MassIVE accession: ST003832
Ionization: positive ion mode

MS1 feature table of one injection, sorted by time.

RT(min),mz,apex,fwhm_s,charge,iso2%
4.56,375.072,1.0e5,25,-,-
4.56,114.074,9.5e4,13,-,-
4.56,599.219,8.7e4,12,-,-
4.56,398.150,8.7e4,16,-,-
4.56,158.045,8.2e4,55,-,-
4.59,290.087,2.5e5,100,-,-
4.59,353.116,2.3e5,64,-,-
4.59,176.120,2.2e5,24,-,-
4.59,600.121,1.8e5,34,-,-
4.59,206.048,1.7e5,51,-,-
4.59,567.192,1.4e5,19,-,-
4.59,278.087,1.2e5,66,-,-
4.59,166.094,1.1e5,13,-,-
4.59,748.615,9.1e4,25,-,-
4.59,98.077,8.8e4,15,-,-
4.59,176.056,7.8e4,18,-,-
4.59,192.050,7.8e4,24,-,-
4.61,154.098,1.1e5,16,-,-
4.61,379.086,9.2e4,30,-,-
4.61,425.155,6.5e4,12,-,-
4.64,510.212,1.6e5,25,-,-
4.64,435.182,1.5e5,24,-,-
4.64,176.071,1.4e5,42,-,-
4.64,393.159,1.2e5,60,-,-
4.64,575.176,1.1e5,19,-,-
4.64,400.065,1.1e5,21,-,-
4.64,587.201,1.0e5,19,-,-
4.64,460.087,9.8e4,39,-,-
4.64,245.113,8.9e4,67,-,-
4.64,274.274,8.3e4,121,-,-
4.66,160.043,3.2e5,45,-,-
4.66,270.148,9.1e4,34,-,-
4.66,309.227,8.9e4,114,-,-
4.66,160.060,8.8e4,94,-,-
4.66,451.123,6.2e4,7,-,-
4.68,183.076,2.1e5,52,-,-
4.68,430.125,2.0e5,55,-,-
4.68,242.066,1.8e5,34,-,-
4.68,198.087,8.3e4,37,-,-
4.68,227.183,7.7e4,21,-,-
